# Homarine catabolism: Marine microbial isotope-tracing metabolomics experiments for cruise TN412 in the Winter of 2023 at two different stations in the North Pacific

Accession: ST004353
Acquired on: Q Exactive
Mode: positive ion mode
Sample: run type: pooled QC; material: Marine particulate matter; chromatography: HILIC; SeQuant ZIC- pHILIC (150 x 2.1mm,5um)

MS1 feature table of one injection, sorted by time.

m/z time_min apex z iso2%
103.040 0.05 7.4e4 - -
139.076 0.05 7.0e4 - -
133.065 0.05 5.3e4 - -
133.068 0.05 5.0e4 - -
84.081 0.05 4.8e4 - -
221.154 0.05 4.8e4 - -
201.185 0.05 4.3e4 - -
155.071 0.05 3.6e4 - -
147.081 0.05 2.9e4 - -
207.175 0.05 2.9e4 - -
125.096 0.07 1.7e5 - -
113.097 0.07 1.5e5 - -
169.123 0.07 1.3e5 - -
153.128 0.07 1.3e5 - -
109.065 0.07 1.1e5 - -
184.043 0.07 7.6e4 - -
167.107 0.07 7.2e4 - -
163.148 0.07 3.5e4 - -
169.159 0.07 3.0e4 - -
210.059 0.08 2.4e5 - -
72.045 0.08 2.3e5 - -
228.069 0.08 2.2e5 - -
129.091 0.08 2.1e5 - -
143.107 0.08 2.0e5 - -
76.040 0.08 1.7e5 - -
157.123 0.08 9.1e4 - -
199.169 0.08 9.1e4 - -
163.076 0.08 4.0e4 - -
87.056 0.10 2.3e5 - -
81.045 0.10 1.8e5 - -
110.072 0.10 1.6e5 - -
134.118 0.10 1.4e5 - -
89.072 0.10 1.3e5 - -
136.971 0.10 1.2e5 - -
236.074 0.10 9.6e4 - -
127.087 0.10 8.5e4 - -
73.040 0.10 6.0e4 - -
79.022 0.10 4.4e4 - -
104.108 0.10 3.9e4 - -
86.085 0.12 2.1e5 - -
73.077 0.12 1.9e5 - -
80.050 0.12 1.8e5 - -
168.946 0.12 1.6e5 - -
174.113 0.12 1.4e5 - -
101.108 0.12 1.1e5 - -
142.123 0.12 9.8e4 - -
160.097 0.12 8.1e4 - -
171.161 0.12 7.6e4 - -
109.077 0.12 7.0e4 - -
160.134 0.12 5.4e4 - -
143.118 0.12 4.9e4 - -
141.112 0.12 4.7e4 - -
60.056 0.13 1.1e5 - -
234.918 0.13 1.0e5 - -
466.200 0.13 7.1e4 - -
60.082 0.13 5.9e4 - -
328.866 0.13 5.7e4 - -
282.840 0.15 2.2e5 - -
354.099 0.15 1.8e5 - -
178.874 0.15 1.8e5 - -
310.926 0.15 1.2e5 - -
66.035 0.15 6.6e4 - -
228.232 0.15 3.5e4 - -
338.807 0.15 3.5e4 - -
138.920 0.15 3.3e4 - -
277.095 0.15 2.7e4 - -
284.838 0.16 5.1e4 - -
96.928 0.18 1.9e5 - -
216.868 0.18 1.1e5 - -
306.859 0.18 9.7e4 - -
322.833 0.18 9.1e4 - -
290.885 0.18 7.9e4 - -
91.042 0.18 2.9e4 - -
284.206 0.18 2.7e4 - -
166.975 0.18 2.4e4 - -
363.088 0.20 1.4e5 - -
288.944 0.20 1.3e5 - -
244.884 0.20 5.0e4 - -
404.779 0.20 2.7e4 - -
80.954 0.21 1.1e5 - -
149.014 0.21 8.6e4 - -
108.081 0.21 8.3e4 - -
368.098 0.21 4.1e4 - -
334.945 0.21 2.5e4 - -
60.065 0.23 3.9e4 - -
96.045 0.25 3.9e4 - -
312.026 0.25 3.4e4 - -
285.182 0.25 2.4e4 - -
104.071 0.26 2.4e5 - -
122.097 0.26 5.8e4 - -
125.096 0.26 3.1e4 - -
708.512 0.26 2.8e4 - -
520.356 0.28 1.6e5 - -
130.065 0.28 3.5e4 - -
141.051 0.28 3.4e4 - -
97.040 0.28 2.8e4 - -
112.175 0.28 2.7e4 - -
136.112 0.30 3.1e4 - -
122.007 0.30 2.9e4 - -
358.201 0.30 2.7e4 - -
64.017 0.31 9.7e4 - -
103.132 0.31 4.2e4 - -
166.098 0.31 3.3e4 - -
394.190 0.31 2.7e4 - -
407.151 0.33 9.0e4 - -
151.012 0.33 3.8e4 - -
350.919 0.33 3.0e4 - -
209.069 0.33 2.9e4 - -
251.055 0.33 2.5e4 - -
95.025 0.34 9.5e4 - -
382.130 0.34 7.5e4 - -
384.359 0.34 4.5e4 - -
179.907 0.34 2.4e4 - -
136.022 0.37 9.0e4 - -
106.053 0.37 2.8e4 - -
362.093 0.39 1.6e5 - -
383.218 0.39 2.8e4 - -
277.095 0.39 2.7e4 - -
181.122 0.42 3.0e4 - -
521.359 0.43 7.1e4 - -
400.992 0.43 2.6e4 - -
105.045 0.45 2.9e4 - -
91.042 0.45 2.6e4 - -
384.979 0.45 2.6e4 - -
82.538 0.45 2.6e4 - -
272.033 0.47 3.1e4 - -
285.181 0.47 2.9e4 - -
512.806 0.47 2.7e4 - -
241.060 0.47 2.4e4 - -
226.054 0.47 2.4e4 - -
81.045 0.48 1.1e5 - -
286.118 0.48 4.6e4 - -
398.994 0.48 4.0e4 - -
138.920 0.48 2.5e4 - -
431.385 0.48 2.5e4 - -
171.138 0.50 2.6e4 - -
209.069 0.50 2.5e4 - -
329.280 0.53 4.4e4 - -
116.071 0.53 2.7e4 - -
158.154 0.53 2.4e4 - -
428.276 0.54 2.2e5 - -
64.017 0.54 9.2e4 - -
313.996 0.54 3.8e4 - -
708.512 0.54 3.1e4 - -
97.040 0.54 2.6e4 - -
433.255 0.54 2.5e4 - -
112.421 0.56 4.1e4 - -
117.103 0.56 2.7e4 - -
110.072 0.56 2.6e4 - -
342.108 0.57 1.5e5 - -
435.182 0.57 1.2e5 - -
286.213 0.57 6.1e4 - -
105.045 0.57 4.6e4 - -
126.128 0.57 2.5e4 - -
88.113 0.59 1.1e5 - -
217.107 0.59 2.7e4 - -
251.055 0.59 2.7e4 - -
101.108 0.61 2.4e4 - -
65.027 0.64 3.0e4 - -
125.091 0.64 2.8e4 - -
236.073 0.64 2.8e4 - -
384.359 0.65 3.5e4 - -
312.229 0.67 4.7e4 - -
73.085 0.67 3.8e4 - -
103.087 0.67 2.8e4 - -
350.918 0.71 2.8e4 - -
136.971 0.73 2.9e4 - -
252.048 0.73 2.8e4 - -
112.421 0.74 5.0e4 - -
310.061 0.74 4.2e4 - -
239.149 0.74 2.7e4 - -
256.166 0.74 2.5e4 - -
213.094 0.76 3.5e4 - -
136.112 0.76 2.6e4 - -
429.279 0.77 5.9e4 - -
141.113 0.77 3.6e4 - -
91.042 0.77 3.4e4 - -
177.055 0.77 3.2e4 - -
93.045 0.77 2.8e4 - -
266.007 0.77 2.6e4 - -
62.983 0.81 2.3e5 - -
223.097 0.82 2.4e4 - -
270.038 0.84 6.2e4 - -
359.238 0.84 3.5e4 - -
168.069 0.84 2.9e4 - -
109.077 0.84 2.6e4 - -
112.050 0.84 2.6e4 - -
164.137 0.84 2.5e4 - -
112.175 0.87 3.1e4 - -
139.988 0.87 3.0e4 - -
475.298 0.88 3.3e4 - -
125.038 0.88 3.2e4 - -
157.097 0.88 2.8e4 - -
241.060 0.88 2.4e4 - -
112.087 0.90 6.2e4 - -
211.108 0.90 2.7e4 - -
358.234 0.93 1.1e5 - -
127.087 0.93 2.5e4 - -
95.025 0.94 1.2e5 - -
97.089 0.94 4.3e4 - -
199.181 0.94 3.1e4 - -
239.148 0.94 2.5e4 - -
117.066 0.96 2.7e4 - -
240.171 0.96 2.6e4 - -
492.324 0.97 3.8e4 - -
235.081 0.97 2.9e4 - -
277.095 0.97 2.8e4 - -
216.096 0.97 2.7e4 - -
257.153 0.99 1.6e5 1 -
195.088 0.99 3.8e4 - -
213.160 0.99 2.8e4 - -
117.102 0.99 2.5e4 - -
473.198 1.00 1.9e5 - -
436.343 1.00 5.7e4 - -
112.421 1.00 5.3e4 - -
141.051 1.00 3.1e4 - -
304.248 1.00 2.8e4 - -
106.053 1.00 2.4e4 - -
217.107 1.02 4.0e4 - -
105.074 1.02 2.5e4 - -
244.264 1.02 2.4e4 - -
285.181 1.04 3.5e4 - -
84.081 1.04 3.4e4 - -
115.076 1.04 2.8e4 - -
124.042 1.05 2.8e4 - -
139.018 1.05 2.4e4 - -
340.268 1.07 8.7e4 - -
383.218 1.08 5.3e4 - -
474.201 1.08 4.7e4 - -
213.094 1.08 3.6e4 - -
239.149 1.08 3.0e4 - -
433.255 1.08 2.8e4 - -
87.056 1.08 2.7e4 - -
384.978 1.11 3.1e4 - -
89.060 1.14 2.5e4 - -
112.421 1.16 4.9e4 - -
164.136 1.17 3.5e4 - -
266.007 1.17 2.4e4 - -
152.047 1.19 3.8e4 - -
117.102 1.19 2.9e4 - -
112.050 1.19 2.9e4 - -
431.385 1.19 2.7e4 - -
554.176 1.20 3.6e4 - -
142.086 1.20 3.4e4 - -
235.081 1.20 2.4e4 - -
708.512 1.22 8.3e4 1 -
300.200 1.22 5.5e4 - -
702.214 1.22 4.7e4 - -
112.421 1.22 4.0e4 - -
628.195 1.22 3.5e4 - -
480.158 1.22 2.9e4 - -
124.042 1.22 2.8e4 - -
555.177 1.22 2.7e4 - -
236.073 1.23 2.7e4 - -
223.064 1.25 3.4e4 - -
358.202 1.25 2.8e4 - -
239.149 1.25 2.6e4 - -
211.108 1.26 3.2e4 - -
304.248 1.26 3.2e4 - -
109.076 1.26 3.0e4 - -
223.097 1.26 2.7e4 - -
596.328 1.28 6.1e4 - -
640.318 1.28 3.0e4 - -
101.060 1.28 2.8e4 - -
240.171 1.28 2.8e4 - -
168.069 1.28 2.7e4 - -
485.359 1.30 8.9e4 - -
284.295 1.30 3.4e4 - -
99.044 1.30 3.3e4 - -
500.380 1.30 2.7e4 - -
258.157 1.30 2.6e4 - -
233.112 1.30 2.6e4 - -
415.212 1.31 8.4e4 1 -
128.107 1.31 7.7e4 - -
393.195 1.31 4.3e4 - -
151.097 1.33 2.4e4 - -
461.273 1.34 9.7e4 - -
82.053 1.34 3.1e4 - -
392.192 1.36 2.1e5 - -
442.338 1.36 8.4e4 - -
522.294 1.36 5.6e4 - -
542.318 1.36 4.1e4 - -
712.375 1.36 2.6e4 - -
97.992 1.37 2.8e4 - -
293.191 1.39 1.8e5 - -
670.365 1.39 5.0e4 - -
294.206 1.39 3.4e4 - -
102.055 1.39 2.9e4 - -
492.282 1.39 2.8e4 - -
624.360 1.39 2.7e4 - -
388.184 1.40 1.2e5 - -
364.197 1.40 6.9e4 - -
280.191 1.40 4.6e4 - -
112.175 1.40 4.4e4 - -
338.056 1.40 3.9e4 - -
77.039 1.40 3.3e4 - -
352.269 1.40 2.9e4 - -
348.202 1.42 2.4e5 1 -
464.252 1.42 7.3e4 - -
97.077 1.42 2.7e4 - -
397.166 1.42 2.6e4 - -
95.019 1.42 2.4e4 - -
384.296 1.43 1.5e5 1 -
367.269 1.43 6.2e4 - -
251.201 1.43 4.1e4 - -
230.140 1.43 3.1e4 - -
352.197 1.45 4.5e4 - -
372.275 1.45 3.2e4 - -
303.144 1.45 3.0e4 - -
370.295 1.45 2.9e4 - -
608.328 1.45 2.6e4 - -
642.334 1.45 2.5e4 - -
309.227 1.47 2.3e5 - -
405.211 1.47 1.1e5 - -
416.229 1.47 1.0e5 1 -
586.308 1.47 8.7e4 - -
406.211 1.47 8.4e4 - -
340.249 1.47 6.5e4 - -
293.693 1.47 6.2e4 - -
479.300 1.47 6.1e4 - -
445.234 1.47 6.0e4 - -
408.223 1.47 5.5e4 - -
358.296 1.47 3.5e4 - -
398.254 1.47 3.3e4 - -
105.074 1.47 3.1e4 - -
87.056 1.47 2.7e4 - -
244.227 1.47 2.6e4 - -
115.095 1.47 2.5e4 - -
354.285 1.48 1.7e5 - -
326.254 1.48 1.2e5 - -
324.238 1.48 7.8e4 - -
406.244 1.48 3.9e4 - -
177.055 1.48 3.7e4 - -
239.149 1.48 2.8e4 - -
314.269 1.48 2.4e4 - -
376.249 1.50 5.2e4 - -
169.086 1.50 2.8e4 - -
211.170 1.50 2.8e4 - -
316.285 1.51 4.6e4 - -
141.114 1.51 2.8e4 - -
105.070 1.53 8.6e4 - -
191.128 1.53 5.2e4 - -
344.243 1.53 4.5e4 - -
392.243 1.53 4.4e4 - -
294.228 1.53 3.7e4 - -
364.248 1.53 3.3e4 - -
356.280 1.53 3.2e4 - -
155.107 1.53 3.1e4 - -
106.053 1.53 2.9e4 - -
372.239 1.53 2.6e4 - -
421.258 1.54 1.4e5 - -
292.014 1.54 7.6e4 - -
346.223 1.54 7.1e4 - -
192.139 1.54 5.2e4 - -
364.213 1.54 5.1e4 - -
316.248 1.54 4.5e4 - -
362.233 1.54 4.5e4 - -
310.231 1.54 4.5e4 - -
376.212 1.54 4.0e4 - -
540.301 1.54 3.9e4 - -
366.264 1.54 3.7e4 - -
339.184 1.54 3.5e4 - -
364.233 1.54 3.4e4 - -
249.170 1.54 3.3e4 - -
344.207 1.54 3.3e4 - -
354.051 1.54 3.3e4 - -
390.228 1.54 3.3e4 - -
438.286 1.54 3.2e4 - -
566.317 1.54 3.0e4 - -
239.149 1.54 2.7e4 - -
436.270 1.54 2.7e4 - -
295.227 1.54 2.4e4 - -
251.186 1.56 1.8e5 - -
330.264 1.56 6.3e4 - -
376.200 1.56 6.1e4 - -
360.253 1.56 5.1e4 - -
378.228 1.56 5.0e4 - -
123.117 1.56 4.9e4 - -
356.243 1.56 4.7e4 - -
340.212 1.56 3.3e4 - -
362.196 1.56 3.1e4 - -
163.076 1.56 3.1e4 - -
321.207 1.56 3.1e4 - -
374.233 1.56 3.0e4 - -
382.223 1.56 2.9e4 - -
286.238 1.56 2.7e4 - -
318.228 1.56 2.6e4 - -
101.072 1.56 2.5e4 - -
296.243 1.57 1.6e5 - -
380.280 1.57 6.7e4 - -
324.217 1.57 4.5e4 - -
290.160 1.57 4.3e4 - -
312.217 1.57 3.0e4 - -
117.103 1.57 3.0e4 - -
466.265 1.57 3.0e4 - -
368.280 1.57 2.8e4 - -
319.191 1.57 2.7e4 - -
139.018 1.57 2.6e4 - -
208.170 1.57 2.4e4 - -
322.186 1.59 1.3e5 - -
